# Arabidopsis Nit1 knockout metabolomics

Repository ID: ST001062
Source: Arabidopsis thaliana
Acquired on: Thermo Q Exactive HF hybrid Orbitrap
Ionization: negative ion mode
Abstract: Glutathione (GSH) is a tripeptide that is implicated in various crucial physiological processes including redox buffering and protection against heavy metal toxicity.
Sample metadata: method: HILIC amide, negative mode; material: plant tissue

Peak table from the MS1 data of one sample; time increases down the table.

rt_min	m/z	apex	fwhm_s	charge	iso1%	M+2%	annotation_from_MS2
2.06	61.987	4.5e8	3	-	-	-
2.07	61.987	4.6e8	2	-	-	-
2.08	480.136	3.6e7	7	1	21	5
2.09	61.987	6.1e8	3	-	-	-
2.12	61.987	6.6e8	2	-	-	-
2.12	415.100	1.3e7	4	1	19	4
2.13	61.987	7.5e8	2	-	-	-
2.15	61.987	7.5e8	2	-	-	-
2.16	63.991	5.9e6	3	-	-	-
2.18	61.987	6.9e8	2	-	-	-
2.19	61.987	8.5e8	2	-	-	-
2.20	448.183	1.1e8	5	1	21	4
2.22	61.987	9.2e8	2	-	-	-
2.22	432.187	7.7e6	6	1	20	-
2.23	61.987	9.1e8	2	-	-	-
2.25	61.987	9.7e8	2	-	-	-
2.27	61.987	1.2e9	2	-	-	-
2.30	61.987	1.2e9	2	-	-	-
2.32	61.987	1.2e9	2	-	-	-
2.33	396.105	6.2e6	3	1	18	-
2.37	61.987	1.2e9	2	-	-	-
2.39	61.987	1.3e9	4	-	-	-
2.39	161.913	5.8e6	10	-	-	-
2.45	61.987	1.3e9	3	-	-	-
2.48	61.987	1.3e9	2	-	-	-
2.49	480.136	9.0e6	6	1	23	3
2.53	61.987	1.5e9	4	-	-	-
2.56	448.183	4.1e7	5	1	23	4
2.58	61.987	1.5e9	2	-	-	-
2.61	61.978	1.9e7	6	-	-	-
2.64	61.987	1.6e9	4	-	-	-
2.67	61.987	1.6e9	1	-	-	-
2.67	61.987	1.8e9	4	-	-	-
2.70	61.987	1.6e9	3	-	-	-
2.73	61.987	1.8e9	6	-	-	-
2.73	63.991	1.5e7	32	-	-	-
2.77	61.987	1.7e9	2	-	-	-
2.82	61.987	1.8e9	3	-	-	-
2.84	61.987	1.8e9	2	-	-	-
2.89	61.987	1.8e9	2	-	-	-
2.92	61.987	1.9e9	2	-	-	-
2.95	61.987	1.9e9	4	-	-	-
2.97	61.987	1.9e9	2	-	-	-
2.97	448.110	1.4e8	7	1	18	4
2.98	146.965	1.0e7	27	-	-	-
2.98	241.911	5.2e6	6	-	-	-
2.99	450.199	7.3e6	6	1	20	-
3.01	61.995	1.9e7	1	-	-	-
3.05	61.987	2.0e9	5	-	-	-
3.07	448.183	3.3e7	7	1	21	-
3.10	228.083	1.2e8	3	1	5	1
3.10	241.899	3.5e7	72	1	2	29
3.10	269.907	5.2e6	4	-	-	-
3.11	61.987	2.1e9	2	-	-	-
3.15	61.987	1.9e9	2	-	-	-
3.17	61.987	2.0e9	5	-	-	-
3.20	61.987	2.1e9	3	-	-	-
3.21	146.965	1.1e7	17	-	-	-
3.21	195.905	9.8e6	8	-	-	-
3.24	61.978	2.1e7	2	-	-	-
3.25	61.985	2.0e7	9	-	-	-
3.26	61.979	7.2e6	2	-	-	-
3.26	61.996	2.5e7	2	-	-	-
3.27	61.978	2.5e7	2	-	-	-
3.27	61.996	1.7e7	2	-	-	-
3.30	281.099	3.3e7	5	1	11	-	C9H17N2O8-
3.30	61.987	2.2e9	5	-	-	-
3.33	218.103	8.9e6	5	-	-	-	pantothenic acid, C9H17NO5 [M-H]-
3.33	241.911	6.1e6	4	-	-	-
3.36	61.987	2.1e9	3	-	-	-
3.36	448.110	6.6e7	5	1	18	4
3.39	61.987	2.0e9	3	-	-	-
3.43	61.987	2.2e9	2	-	-	-
3.45	61.987	2.1e9	3	-	-	-
3.45	448.183	2.9e7	7	1	22	2
3.48	61.987	2.1e9	1	-	-	-
3.50	61.987	2.2e9	2	-	-	-
3.50	161.913	6.7e6	8	-	-	-
3.54	61.987	2.1e9	2	-	-	-
3.56	61.987	2.2e9	3	1	0	1
3.56	62.984	1.0e7	74	-	-	-
3.59	307.086	7.3e7	2	1	14	4	C12H19O7S-
3.59	133.991	1.6e7	2	-	-	-
3.59	211.036	1.5e7	2	-	-	-	C8H7N2O5-
3.59	72.992	1.4e7	1	-	-	-
3.59	315.072	7.2e6	2	-	-	-
3.59	140.968	6.8e6	2	-	-	-
3.59	181.994	6.5e6	2	-	-	-
3.59	238.072	5.6e6	2	-	-	-
3.59	182.045	5.1e6	2	1	7	-
3.60	61.987	5.8e8	1	-	-	-
3.62	61.987	1.3e8	2	-	-	-
3.62	89.023	1.1e7	2	-	-	-
3.64	61.987	7.9e7	9	-	-	-
3.65	128.034	1.5e7	5	-	-	-
3.69	89.023	1.6e7	17	1	4	1
3.69	128.034	1.3e7	4	1	0	-
3.74	219.044	8.1e6	9	1	8	4
3.79	128.034	9.7e6	3	-	-	-
3.81	106.980	3.8e7	8	1	2	4
3.87	61.987	3.0e7	5	-	-	-
3.89	128.034	1.0e7	3	-	-	-
3.89	73.028	8.9e6	2	-	-	-
3.89	61.987	3.2e7	4	-	-	-
3.91	117.018	2.0e8	3	1	4	-	C4H5O4-
3.91	73.028	9.9e6	5	1	4	-
3.91	118.021	9.2e6	7	-	-	-
3.92	99.008	5.6e6	5	-	-	-
3.93	61.987	3.2e7	3	-	-	-
3.97	128.034	9.7e6	8	-	-	-	C5H6NO3-
3.98	61.987	2.7e7	3	-	-	-
4.01	61.987	2.9e7	4	-	-	-
4.01	89.023	8.2e6	15	-	-	-
4.10	128.034	8.2e6	16	-	-	-	C5H6NO3-
4.10	61.987	2.5e7	7	-	-	-
4.15	387.130	3.2e7	7	1	19	3
4.21	112.987	8.7e6	3	-	-	-
4.23	226.996	8.4e7	7	-	-	-
4.23	61.987	2.8e7	6	-	-	-
4.23	228.993	2.6e7	7	1	7	-
4.23	122.975	8.2e6	6	-	-	-	C2H3O4S-
4.23	183.999	5.7e6	7	1	6	-	C5H2N3O5-
4.25	71.013	6.9e6	3	-	-	-
4.25	173.008	1.2e8	8	-	-	-
4.25	142.998	6.1e7	9	-	-	-	C5H3O5-
4.25	254.015	5.6e7	11	1	7	-
4.25	347.026	4.3e7	7	1	14	3	C12H11O12-
4.25	191.019	1.2e7	10	1	7	-	C6H7O7-
4.25	236.005	7.0e6	11	1	8	-
4.25	175.024	5.8e6	9	1	7	-
4.25	228.000	5.8e6	7	1	22	-
4.26	112.987	1.4e7	3	-	-	-
4.26	237.025	5.8e6	11	1	9	-
4.27	99.008	3.4e7	10	1	5	-
4.27	103.002	2.9e7	18	-	-	-
4.27	111.008	1.9e7	8	1	5	1
4.27	295.031	1.2e7	14	1	11	-
4.27	71.013	7.7e6	3	-	-	-
4.27	85.028	7.4e6	3	-	-	-
4.27	129.018	3.6e7	10	1	5	-	C5H5O4-
4.27	365.036	1.6e7	7	-	-	-	C12H13O13-
4.27	219.014	1.5e7	9	-	-	-	C7H7O8-
4.27	174.012	8.0e6	7	1	19	1
4.27	145.013	6.3e6	9	-	-	-
4.31	270.946	4.6e7	4	1	6	97
4.31	80.915	6.4e6	4	-	-	-
4.37	207.029	2.4e7	6	1	11	-	C10H7O5-
4.37	112.987	7.7e6	3	-	-	-
4.37	128.034	6.8e6	2	-	-	-
4.42	61.987	1.7e7	5	-	-	-
4.45	61.987	1.8e7	3	-	-	-
4.45	134.046	7.8e6	6	1	5	-
4.48	61.987	1.7e7	6	-	-	-
4.49	128.034	6.8e6	3	-	-	-
4.54	128.034	6.3e6	8	-	-	-
4.63	99.008	2.1e7	2	1	4	-
4.65	103.002	1.0e7	2	-	-	-
4.66	71.013	7.9e6	3	-	-	-
4.68	173.008	1.4e8	5	1	6	1
4.68	226.996	1.4e8	5	1	6	32
4.68	142.998	7.3e7	4	1	6	-	C5H3O5-
4.68	347.026	5.4e7	4	1	13	3	C12H11O12-
4.68	129.018	4.0e7	6	1	6	1	C5H5O4-
4.68	99.008	3.9e7	5	1	5	-
4.68	111.008	2.2e7	5	-	-	-
4.68	365.036	1.9e7	4	1	14	3	C12H13O13-
4.68	112.987	1.8e7	3	-	-	-
4.68	191.019	1.5e7	6	1	8	2
4.68	85.028	8.8e6	4	1	5	-
4.68	175.024	8.6e6	5	1	7	-
4.68	145.013	6.9e6	6	-	-	-
4.68	237.025	5.8e6	7	1	7	2
4.68	383.047	5.1e6	4	1	14	2
4.68	254.015	7.2e7	10	1	8	2
4.68	236.005	9.6e6	10	-	-	-
4.69	61.987	2.7e7	12	-	-	-
4.69	219.014	1.5e7	6	1	8	2	C7H7O8-
4.69	71.013	7.3e6	3	1	4	-
4.69	128.034	6.5e6	6	-	-	-
4.71	85.028	6.3e6	4	-	-	-
4.76	476.109	2.8e7	6	1	18	11	(Methylsulfanyl)octyl glucosinolate, C16H31NO9S3 [M-H]-
4.76	128.034	5.7e6	3	-	-	-
4.77	61.987	1.7e7	9	-	-	-
4.83	128.034	5.5e6	4	-	-	-
4.83	142.998	3.3e7	6	-	-	-	C5H3O5-
4.84	194.103	1.2e7	9	1	8	-
4.84	112.987	6.3e6	4	-	-	-
4.88	112.987	5.6e6	5	-	-	-
4.91	61.987	1.3e7	4	-	-	-
4.93	237.040	2.9e7	5	1	12	1
4.93	121.028	1.7e7	5	1	7	-
4.94	239.077	6.0e6	5	1	9	2
4.95	353.996	2.9e7	6	1	12	8
4.95	128.034	5.2e6	2	-	-	-
4.96	161.968	3.0e7	6	1	4	9
4.99	335.986	5.7e6	2	1	12	8
5.00	194.103	1.1e7	4	1	8	1
5.00	128.034	5.3e6	3	-	-	-
5.00	476.109	5.7e7	3	1	20	12	(Methylsulfanyl)octyl glucosinolate, C16H31NO9S3 [M-H]-
5.00	462.094	1.8e7	4	1	18	11	7-methylthioheptyl glucosinolate, C15H29NO9S3 [M-H]-
5.00	61.987	1.3e7	2	-	-	-
5.03	181.014	9.7e6	4	1	9	1
5.03	128.034	5.7e6	2	1	6	-
5.03	61.987	1.4e7	3	-	-	-
5.07	295.031	6.8e6	5	1	10	3
5.11	226.996	1.8e7	24	1	6	31
5.11	364.125	1.0e7	5	1	16	3	C14H22NO10-
5.11	128.034	5.2e6	6	-	-	-
5.12	61.987	1.4e7	4	-	-	-
5.12	416.106	1.3e7	2	1	16	7
5.12	279.036	1.0e7	6	1	11	2	C9H11O10-
5.13	87.007	1.2e7	6	1	4	1
5.16	462.094	3.6e7	3	1	18	13	7-methylthioheptyl glucosinolate, C15H29NO9S3 [M-H]-
5.16	128.034	5.1e6	2	-	-	-
5.19	61.987	1.5e7	4	-	-	-
5.23	341.085	3.8e7	3	1	12	8	C11H21N2O6S2-
5.26	477.064	2.1e8	5	1	21	8
5.28	96.959	9.4e6	3	-	-	-
5.29	254.015	3.3e7	24	-	-	-
5.29	402.090	1.3e7	3	1	15	9
5.29	61.987	1.3e7	3	-	-	-
5.32	448.078	1.6e7	2	1	17	13	C14H26NO9S3-
5.34	494.080	2.0e7	2	1	21	8	C18H24NO11S2-
5.38	61.987	1.2e7	5	-	-	-
5.40	207.029	6.3e6	4	1	11	1	C10H7O5-
5.44	133.013	1.4e7	3	1	5	1	C4H5O5-
5.44	339.072	1.7e8	4	1	16	3	C15H15O9-
5.45	223.061	2.8e7	4	1	12	1	C11H11O5-
5.46	480.064	5.9e7	3	1	19	7	Glucomalcomiin, C17H23NO11S2 [M-H]-
5.46	61.987	9.5e6	3	-	-	-
5.46	128.034	5.7e6	5	-	-	-
5.46	297.119	5.3e6	4	1	12	3
5.50	61.987	1.1e7	2	-	-	-
5.50	422.059	1.5e7	4	1	18	8	C15H20NO9S2-
5.51	434.062	9.9e7	4	1	16	12	C13H24NO9S3-
5.51	309.119	9.7e6	4	1	14	2
5.54	157.036	6.7e7	4	1	4	1	C4H5N4O3-
5.54	388.075	1.7e7	2	1	14	7
5.56	61.987	1.5e7	4	-	-	-
5.57	339.072	4.2e7	6	1	17	3	C15H15O9-
5.57	211.024	8.8e6	3	1	10	1	C9H7O6-
5.57	223.061	7.6e6	6	1	12	1	C11H11O5-
5.61	309.119	1.8e7	4	1	14	2
5.64	61.987	1.3e7	2	-	-	-
5.67	61.987	1.4e7	2	-	-	-
5.67	341.124	7.5e6	3	1	19	3
5.67	544.168	5.8e6	2	1	25	6
5.69	61.987	1.3e7	4	-	-	-
5.74	500.003	1.5e7	3	1	15	17
5.74	96.959	1.3e7	4	-	-	-
5.74	420.046	4.9e8	3	1	15	12
5.74	841.102	5.7e6	3	1	31	30
5.74	105.011	5.1e6	3	-	-	-
5.79	254.015	2.6e7	8	1	7	-
5.79	61.987	1.5e7	3	-	-	-
5.84	226.996	9.8e6	8	1	7	32
5.85	61.987	1.2e7	7	-	-	-
5.86	151.060	5.2e6	5	1	6	1
5.87	339.108	7.1e6	5	1	17	-
5.93	339.072	4.0e8	6	-	-	-	Sinapoyl malate, C15H16O9 [M-H]-
5.93	531.100	1.3e7	7	1	22	7
5.93	341.077	1.1e7	6	1	12	2
5.94	679.153	4.4e7	5	1	34	8	C30H31O18-
5.96	223.061	2.2e8	5	1	12	-
5.96	340.075	6.7e7	6	-	-	-
5.96	149.023	6.9e6	3	1	10	-
5.97	437.040	6.8e6	3	1	18	-	C15H17O13S-
5.99	477.064	1.1e8	3	1	19	7
5.99	224.866	3.1e7	2	-	-	-
5.99	96.959	2.1e7	4	-	-	-
5.99	299.985	1.3e7	3	1	9	9
5.99	194.927	5.6e6	3	-	-	-
5.99	226.862	5.2e6	2	-	-	-
6.01	447.054	1.4e8	3	1	18	7
6.04	406.031	3.6e7	2	1	13	12	3-Methylthio-n-propyl glucosinolate, C11H21NO9S3 [M-H]-
6.04	61.987	7.7e6	6	-	-	-
6.06	61.987	1.0e7	1	-	-	-
6.09	61.987	1.2e7	1	-	-	-
6.10	226.996	7.5e6	9	-	-	-
6.12	61.987	1.0e7	2	-	-	-
6.13	61.987	9.5e6	2	-	-	-
6.15	254.015	2.0e7	9	1	7	2
6.15	61.987	1.1e7	2	-	-	-
6.18	61.987	9.1e6	3	-	-	-
6.23	79.956	2.7e7	3	-	-	-
6.23	195.048	1.4e7	5	-	-	-
6.23	79.954	5.5e6	3	-	-	-
6.24	194.049	3.1e9	4	1	6	4	C6H13NO4S [M-H]-
6.24	389.106	3.0e8	4	1	13	7
6.29	386.077	4.0e7	10	1	14	-
6.30	283.104	5.1e6	3	1	12	-	C10H19O9-
6.31	61.987	7.9e6	5	-	-	-
6.35	61.987	7.6e6	4	-	-	-
6.41	339.109	2.4e7	4	1	18	3
6.45	161.045	2.1e7	12	1	7	-	C6H9O5-
6.45	330.047	1.2e7	11	1	14	2
6.45	61.987	8.8e6	4	-	-	-
6.47	61.987	8.5e6	2	-	-	-
6.52	254.015	1.2e7	15	-	-	-
6.52	61.987	8.6e6	4	-	-	-
6.55	197.807	9.2e6	4	1	2	45
6.55	195.810	7.9e6	3	1	2	-
6.57	162.838	6.9e6	2	-	-	-
6.59	492.104	1.4e8	3	1	20	12	(Methylsulfinyl)octyl glucosinolate, C16H31NO10S3 [M-H]-
6.59	160.841	1.1e7	4	1	4	-
6.59	142.998	6.0e6	2	1	5	-	C5H3O5-
6.59	99.008	5.5e6	3	-	-	-
6.60	339.109	4.5e7	2	1	17	3
6.60	223.061	9.9e6	2	1	12	-
6.60	505.136	6.2e6	5	1	26	5
6.60	173.008	5.9e6	7	1	8	-
6.63	337.104	7.8e6	3	1	17	-
6.64	194.049	2.2e7	4	-	-	-	C6H13NO4S [M-H]-
6.64	61.987	8.1e6	6	-	-	-
6.66	343.067	1.6e7	3	1	16	3	C14H15O10-
6.66	89.023	5.1e6	2	-	-	-
6.67	226.996	9.6e7	3	1	7	33
6.67	339.072	1.9e7	3	1	16	3	C15H15O9-
6.67	301.093	1.4e7	2	1	17	2	C13H17O8-
6.67	321.038	7.1e6	3	1	14	36
6.67	99.008	7.1e6	3	1	4	-	C4H3O3-
6.67	128.034	6.8e6	8	-	-	-
6.67	381.060	6.6e6	2	1	16	30
6.67	347.099	6.6e6	2	1	16	-
6.67	285.062	1.2e8	3	1	13	2
6.69	571.131	6.9e6	2	1	26	6
6.69	218.030	8.2e6	4	-	-	-
6.70	187.037	1.2e7	5	1	6	35
6.70	197.807	1.1e7	4	1	3	47
6.70	195.810	8.1e6	4	-	-	-
6.71	158.045	5.3e6	2	1	8	-	C6H8NO4-
6.73	151.060	8.5e6	3	1	5	1
6.73	141.066	5.5e6	3	1	7	-	C6H9N2O2-
6.74	169.040	5.2e7	3	1	11	-
6.75	128.034	5.4e6	5	-	-	-
6.76	164.071	9.9e6	2	1	10	-	C9H11NO2 [M-H]-
6.90	130.956	1.5e7	7	-	-	-
6.91	296.882	3.2e7	7	1	4	21
6.91	380.844	1.8e7	7	1	6	28
6.91	212.920	1.2e7	7	1	4	-
6.91	464.805	8.1e6	7	-	-	-
6.93	128.958	2.0e8	9	-	-	-
6.93	130.956	1.6e7	2	1	2	1
7.20	75.007	7.3e6	3	1	2	1
7.21	61.987	5.6e6	3	-	-	-
7.22	75.008	5.4e6	2	1	3	1
7.27	255.072	1.2e7	10	1	9	-
7.27	89.023	9.9e6	4	-	-	-
7.28	61.987	1.7e7	1	-	-	-
7.29	113.023	6.6e6	2	-	-	-
7.30	328.107	1.6e7	3	1	12	3
7.30	160.061	1.3e7	3	1	6	-	C6H11NO4 [M-H]-
7.31	61.987	1.8e7	4	-	-	-
7.32	61.987	2.3e7	2	-	-	-
7.32	71.013	6.4e6	5	-	-	-
7.33	89.023	1.7e7	4	1	3	-
7.33	113.023	7.7e6	4	-	-	-
7.36	565.178	9.1e6	3	1	26	6	C23H33O16-
7.37	71.013	9.0e6	3	-	-	-
7.37	119.034	1.0e7	5	-	-	-	C4H7O4-
7.39	61.987	6.4e7	2	-	-	-
7.39	242.052	4.8e7	8	1	7	2
7.39	119.034	1.2e7	7	1	4	-	C4H7O4-
7.39	158.045	1.0e7	15	1	6	1	C6H8NO4-
7.39	101.023	7.3e6	7	-	-	-
7.40	61.987	5.4e7	4	-	-	-
7.40	89.023	3.5e7	4	-	-	-
7.40	215.032	3.5e7	8	1	7	31
7.40	113.023	1.4e7	4	-	-	-
7.40	71.013	1.3e7	3	1	3	-
7.40	161.045	1.2e7	10	1	7	-
7.40	133.050	8.0e6	10	1	6	-
7.42	143.034	8.2e6	10	1	7	1
7.43	179.055	7.6e7	10	1	7	-
7.43	61.987	5.2e7	3	-	-	-
7.43	225.061	1.4e7	10	-	-	-
7.45	61.987	5.1e7	2	-	-	-
7.45	158.045	8.5e6	5	-	-	-	C6H8NO4-
7.47	212.059	1.9e7	2	1	6	4	C6H14NO5S-
7.47	71.013	1.0e7	1	-	-	-
7.47	193.053	7.8e6	7	1	7	5	C7H13O4S-
7.47	89.023	3.5e7	4	-	-	-
7.50	188.056	9.8e6	12	-	-	-	C7H10NO5-
7.51	61.987	3.7e7	2	-	-	-
7.53	450.057	3.0e7	2	1	15	12	(Methylsulfinyl)pentyl glucosinolate, C13H25NO10S3 [M-H]-
7.54	254.015	8.7e6	4	1	7	-
7.55	133.013	5.2e7	2	1	5	1	Malic acid, C4H6O5 [M-H]-
7.58	71.013	5.5e6	2	-	-	-
7.59	112.984	5.1e7	4	1	2	1
7.60	128.034	1.3e7	4	-	-	-
7.62	89.023	2.3e7	4	1	3	1
7.62	225.061	2.0e7	7	1	8	2
7.62	113.023	9.8e6	4	1	6	-	C5H5O3-
7.62	161.045	8.3e6	7	1	7	-
7.62	101.023	6.9e6	4	1	4	-
7.62	149.045	3.0e8	2	1	4	1
7.62	179.055	5.9e7	7	1	7	1
7.62	436.041	4.7e7	4	1	15	12	Glucoraphanin, C12H23NO10S3 [M-H]-
7.62	163.060	4.2e7	2	1	6	1	C6H11O5-
7.62	119.034	1.2e7	4	1	5	-	C4H7O4-
